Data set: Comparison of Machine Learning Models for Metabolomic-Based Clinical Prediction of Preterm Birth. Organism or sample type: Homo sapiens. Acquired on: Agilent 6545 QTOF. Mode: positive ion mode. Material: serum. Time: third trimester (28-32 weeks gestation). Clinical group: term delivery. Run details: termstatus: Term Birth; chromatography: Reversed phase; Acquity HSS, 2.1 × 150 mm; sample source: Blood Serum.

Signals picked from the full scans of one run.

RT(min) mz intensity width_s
3.83 295.130 1.3e3 4
3.83 156.102 7.2e2 2
3.83 229.104 4.8e3 4
3.83 102.091 1.6e3 4
3.83 101.949 1.2e3 122
3.84 243.083 2.0e3 6
3.84 546.296 1.2e3 14
3.84 139.075 1.1e3 5
3.84 248.127 7.7e2 4
3.84 160.169 6.7e2 4
3.85 246.169 3.5e3 3
3.85 111.080 1.6e3 5
3.85 188.070 1.4e3 4
3.85 97.065 1.1e3 7
3.85 181.084 3.6e3 9
3.85 294.132 3.3e3 5
3.85 269.127 2.5e3 3
3.85 290.158 7.0e2 3
3.86 270.130 1.1e3 4
3.86 152.107 6.1e2 2
3.86 483.256 2.5e3 15
3.87 225.073 4.6e3 6
3.87 168.019 1.1e3 4
3.87 215.089 2.4e3 3
3.87 185.115 2.1e3 3
3.87 505.300 1.8e3 11
3.87 307.127 1.4e3 7
3.87 529.293 1.1e3 17
3.87 122.054 7.5e2 2
3.88 195.063 1.3e3 8
3.88 524.282 8.7e2 3
3.88 285.130 2.5e3 5
3.88 202.180 9.9e2 3
3.89 134.546 8.6e2 6
3.89 153.052 5.9e2 4
3.89 138.091 2.8e3 3
3.89 171.065 2.7e3 4
3.89 215.028 9.2e2 5
3.89 310.127 7.2e2 4
3.89 256.024 6.9e2 4
3.90 196.095 2.3e3 4
3.90 236.115 1.2e3 6
3.90 257.135 8.3e2 8
3.90 433.206 7.2e2 3
3.90 115.075 5.9e2 5
3.91 191.044 1.4e3 3
3.91 309.180 8.9e2 4
3.91 273.064 7.3e2 4
3.91 308.109 6.4e2 4
3.91 233.126 2.6e3 4
3.91 104.536 8.6e2 3
3.92 330.177 1.8e3 4
3.92 258.206 8.8e2 3
3.92 484.260 6.5e2 17
3.92 243.119 2.9e3 9
3.92 199.058 2.2e3 4
3.92 179.127 1.8e3 3
3.92 359.166 1.6e3 7
3.92 208.094 1.4e3 4
3.92 437.223 6.0e2 4
3.93 246.169 4.1e3 3
3.93 125.107 1.2e3 3
3.93 171.112 4.4e3 4
3.93 147.041 3.1e3 4
3.93 295.131 1.9e3 4
3.93 191.030 1.3e3 3
3.93 521.295 9.1e2 9
3.93 88.039 6.2e2 3
3.94 225.159 3.7e3 4
3.94 144.102 2.6e3 3
3.94 101.059 6.4e2 6
3.94 241.068 6.0e2 8
3.94 289.124 2.2e3 4
3.94 265.154 1.6e3 3
3.94 190.084 1.4e3 4
3.94 121.534 7.4e2 3
3.95 123.080 3.9e3 4
3.95 101.020 2.7e3 3
3.95 247.078 2.5e3 3
3.95 194.117 9.6e2 4
3.95 80.507 9.2e2 4
3.96 176.068 1.6e3 3
3.96 206.012 1.3e3 4
3.96 344.226 8.9e2 3
3.96 160.133 8.3e2 3
3.96 320.124 2.3e3 3
3.96 105.033 1.8e3 4
3.96 124.076 1.5e3 4
3.96 303.131 1.4e3 4
3.96 170.081 1.3e3 4
3.96 342.106 9.8e2 4
3.96 255.169 8.5e2 3
3.97 163.038 1.4e3 3
3.97 345.176 1.2e3 3
3.97 343.030 7.6e2 3
3.97 214.045 7.4e2 3
3.97 444.245 6.1e2 25
3.97 203.029 8.3e2 4
3.97 194.080 6.2e2 11
3.98 404.214 3.3e3 7
3.98 211.057 1.6e3 5
3.98 229.141 8.1e2 3
3.98 350.152 6.2e2 2
3.98 183.101 3.7e3 8
3.98 589.319 3.0e3 6
3.98 183.063 2.5e3 3
3.98 543.277 1.3e3 19
3.98 478.250 1.3e3 7
3.98 175.580 1.0e3 3
3.98 499.251 1.0e3 3
3.98 265.104 9.5e2 8
3.98 557.294 7.1e2 25
3.99 654.346 1.8e3 6
3.99 189.013 3.6e3 3
3.99 764.429 1.7e3 5
3.99 427.229 6.8e2 7
3.99 548.292 6.7e2 6
3.99 182.995 6.4e2 3
4.00 559.308 2.2e3 14
4.00 167.031 8.0e2 4
4.00 112.515 6.6e2 4
4.01 175.034 3.8e3 8
4.01 196.101 1.5e3 3
4.01 151.073 1.3e3 3
4.01 305.147 9.1e2 4
4.01 728.382 1.2e3 7
4.02 179.067 4.8e3 4
4.02 386.203 1.7e3 13
4.02 226.106 6.9e2 8
4.02 603.334 5.9e2 10
4.02 363.161 1.8e3 3
4.02 158.118 1.0e3 6
4.02 192.099 6.0e2 16
4.03 253.104 3.3e3 4
4.03 255.119 2.1e3 12
4.03 147.030 9.9e2 39
4.03 290.158 7.8e2 4
4.03 216.196 5.9e2 3
4.03 198.110 1.1e3 7
4.03 287.145 7.6e2 4
4.03 301.151 6.6e2 6
4.04 700.387 2.9e3 19
4.04 128.070 6.7e2 4
4.04 154.123 6.4e2 3
4.04 657.364 2.1e3 14
4.05 196.058 2.4e3 3
4.05 189.050 1.6e3 3
4.05 281.134 7.2e2 9
4.06 251.088 1.2e3 4
4.06 667.376 1.1e3 13
4.06 174.112 7.2e2 4
4.06 112.533 6.7e2 3
4.06 536.269 6.0e2 3
4.06 213.073 3.1e3 3
4.06 297.129 7.6e2 9
4.07 524.282 1.8e3 7
4.07 463.289 7.2e2 8
4.08 165.048 1.6e3 5
4.08 293.184 1.2e3 3
4.08 97.065 1.1e3 8
4.08 155.107 1.0e3 4
4.08 308.688 9.6e2 8
4.08 100.075 1.4e3 8
4.09 211.057 3.3e3 3
4.09 95.086 1.0e3 13
4.09 366.237 3.1e3 3
4.09 128.107 2.0e3 4
4.09 169.085 1.2e3 6
4.09 414.198 1.0e3 3
4.10 616.368 1.0e3 11
4.10 170.164 6.5e2 3
4.10 542.300 1.8e3 19
4.10 275.079 1.2e3 5
4.10 127.039 1.1e3 4
4.10 113.023 8.8e2 4
4.10 115.040 8.2e2 7
4.10 219.098 7.8e2 3
4.10 167.031 7.6e2 3
4.11 185.078 3.0e3 5
4.11 640.359 2.3e3 12
4.11 335.658 6.6e2 5
4.12 361.181 7.7e2 4
4.12 138.054 7.7e2 4
4.12 177.050 7.1e2 6
4.12 398.203 6.4e2 11
4.12 594.324 2.3e3 14
4.12 441.245 1.6e3 5
4.12 255.083 1.2e3 5
4.12 839.450 8.6e2 20
4.12 612.334 8.2e2 21
4.12 632.363 7.4e2 4
4.12 121.101 7.1e2 3
4.13 127.055 1.7e3 3
4.13 227.125 1.5e3 6
4.13 161.560 1.1e3 3
4.13 289.151 9.4e2 19
4.13 260.166 9.4e2 3
4.13 126.059 6.2e2 2
4.13 243.083 1.5e3 3
4.13 243.138 6.9e2 3
